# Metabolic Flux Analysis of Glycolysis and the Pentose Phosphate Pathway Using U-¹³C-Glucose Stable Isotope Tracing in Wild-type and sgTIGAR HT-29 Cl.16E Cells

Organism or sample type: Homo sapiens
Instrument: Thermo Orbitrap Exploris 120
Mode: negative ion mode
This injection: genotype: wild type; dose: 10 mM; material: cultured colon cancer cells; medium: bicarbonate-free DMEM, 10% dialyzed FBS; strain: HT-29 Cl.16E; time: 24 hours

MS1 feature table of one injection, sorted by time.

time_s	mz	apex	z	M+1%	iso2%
336	179.8921	3.5e5	-	-	-
336	111.0200	3.3e5	-	-	-
336	193.9033	2.9e5	-	-	-
336	178.8843	2.7e5	-	-	-
336	168.9812	2.7e5	-	-	-
336	659.0809	2.7e5	-	-	-
336	386.9650	2.5e5	-	-	-
336	723.1035	2.4e5	1	73	-
336	653.0939	2.4e5	-	-	-
336	975.1494	2.4e5	-	-	-
336	87.0087	2.3e5	-	-	-
336	201.0255	1.8e6	-	-	-
336	193.0264	1.7e6	1	19	-
336	111.0088	1.2e6	-	-	-
336	105.0379	9.7e5	-	-	-
336	150.0310	5.2e5	-	-	-
336	666.0919	4.5e5	-	-	-
336	113.0155	4.4e5	-	-	-
336	112.0121	4.4e5	-	-	-
336	149.0277	3.3e5	-	-	-
336	101.0244	2.7e5	-	-	-
336	664.0855	2.2e5	-	-	-
336	173.0091	2.2e5	-	-	-
336	104.0345	4.9e5	-	-	-
336	360.9707	4.5e5	-	-	-
336	186.0408	3.2e5	-	-	-
336	231.0622	2.6e5	-	-	-
337	194.9059	1.5e6	-	-	-
337	308.0759	1.1e6	-	-	-
337	272.8832	2.3e5	-	-	-
337	306.0692	2.3e5	-	-	-
338	300.0490	3.9e5	1	9	-
338	340.0429	1.0e6	-	-	-
338	638.1327	7.9e5	-	-	-
338	640.1394	6.8e5	1	64	24
338	317.0578	6.2e5	-	-	-
338	343.0530	5.7e5	-	-	-
338	661.1183	4.1e5	-	-	-
338	660.1149	4.0e5	-	-	-
338	423.0495	3.9e5	1	37	-
